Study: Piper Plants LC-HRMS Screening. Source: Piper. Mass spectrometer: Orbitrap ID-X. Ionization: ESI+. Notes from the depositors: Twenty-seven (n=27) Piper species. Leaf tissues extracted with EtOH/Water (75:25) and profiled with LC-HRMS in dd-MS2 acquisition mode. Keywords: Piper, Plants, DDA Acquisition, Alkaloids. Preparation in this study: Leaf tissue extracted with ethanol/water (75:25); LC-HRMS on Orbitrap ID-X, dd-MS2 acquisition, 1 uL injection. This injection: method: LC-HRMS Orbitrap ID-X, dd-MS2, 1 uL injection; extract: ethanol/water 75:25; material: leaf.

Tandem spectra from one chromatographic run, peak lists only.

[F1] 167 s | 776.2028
85.0282 = 8, 94.0648 = 4, 130.8343 = 4, 137.0230 = 9, 146.9275 = 4, 219.0294 = 19, 242.0455 = 7, 298.0699 = 10, 365.0660 = 37, 377.0648 = 10, 388.0832 = 5, 392.0790 = 16, 405.0608 = 21, 406.0929 = 59, 416.0776 = 14, 417.0618 = 10, 423.0731 = 22, 434.0878 = 100, 452.0985 = 40, 567.1132 = 27, 568.1363 = 8, 596.1425 = 8

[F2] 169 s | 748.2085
85.0299 = 27, 97.0300 = 11, 127.0410 = 9, 209.7610 = 6, 335.0626 = 22, 346.0780 = 13, 360.0946 = 59, 363.0578 = 19, 378.1054 = 35, 388.0909 = 100, 406.1011 = 39, 424.1122 = 9

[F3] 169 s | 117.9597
58.0651 = 100, 59.0729 = 65, 59.9301 = 3, 76.9329 = 6, 94.9435 = 2

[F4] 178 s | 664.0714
85.0599 = 6, 174.0121 = 5, 222.1369 = 6, 258.8832 = 5, 287.0562 = 100, 288.0602 = 17, 357.9773 = 20, 358.9842 = 78, 359.9911 = 13, 375.9876 = 18, 376.9928 = 38, 397.7876 = 6, 399.9880 = 38, 400.9933 = 77, 412.9958 = 37, 414.0023 = 8, 426.0067 = 8, 436.9940 = 11, 443.0037 = 7, 503.0247 = 19, 590.5569 = 8

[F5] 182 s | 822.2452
105.8924 = 5, 134.0977 = 7, 192.0418 = 100, 203.0336 = 31, 218.0459 = 12, 219.0297 = 26, 232.0604 = 15, 260.0549 = 18, 262.0712 = 30, 324.0870 = 16, 364.0814 = 23, 382.0919 = 10, 392.0769 = 18, 406.0934 = 26, 410.0876 = 37, 422.8356 = 10, 428.0985 = 76, 434.0879 = 48, 452.0987 = 66, 480.1339 = 13, 550.5084 = 10, 601.2048 = 9

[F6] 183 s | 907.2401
100.9677 = 4, 124.1683 = 6, 161.8520 = 6, 270.0766 = 100, 280.2979 = 7, 457.1044 = 11, 555.1410 = 9, 565.1260 = 44, 583.1354 = 20

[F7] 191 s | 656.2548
85.0279 = 4, 99.0418 = 4, 167.0700 = 18, 263.0695 = 6, 281.0816 = 11, 290.8379 = 4, 295.0971 = 5, 309.0771 = 17, 313.1075 = 21, 323.0919 = 39, 325.0915 = 4, 330.1352 = 7, 340.1175 = 28, 341.1024 = 100, 341.1479 = 5, 358.1287 = 67, 400.1424 = 6, 465.7941 = 4, 569.3195 = 4

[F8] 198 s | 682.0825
234.9910 = 6, 275.9922 = 8, 287.0556 = 18, 357.9773 = 34, 358.9859 = 10, 359.9911 = 6, 375.9882 = 42, 386.9792 = 6, 395.9939 = 5, 399.9890 = 100, 411.9885 = 12, 412.9958 = 6, 426.0038 = 13, 427.9857 = 8, 502.0202 = 26

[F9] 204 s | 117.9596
58.0650 = 100, 59.0728 = 62, 76.9328 = 4

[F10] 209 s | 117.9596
58.0650 = 100, 59.0728 = 65, 76.9329 = 4

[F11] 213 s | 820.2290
97.0283 = 4, 127.0388 = 3, 162.0546 = 4, 208.0606 = 14, 236.0918 = 100, 236.1195 = 3, 288.0885 = 3, 346.0706 = 5, 360.0850 = 6, 386.0656 = 14, 388.0813 = 8, 389.0287 = 9, 404.0750 = 8, 406.0921 = 9, 414.0604 = 59, 422.0868 = 5, 432.0713 = 12, 450.0705 = 4, 450.1175 = 11, 460.1008 = 13, 478.1116 = 12, 496.1212 = 5

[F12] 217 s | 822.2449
88.0256 = 4, 99.8629 = 5, 219.0294 = 84, 222.0223 = 9, 232.0613 = 26, 236.0934 = 28, 264.0872 = 20, 288.0866 = 12, 346.6629 = 11, 379.0853 = 11, 393.0611 = 12, 407.0761 = 20, 408.0852 = 62, 425.2732 = 10, 434.0887 = 44, 452.0995 = 17, 481.1139 = 100
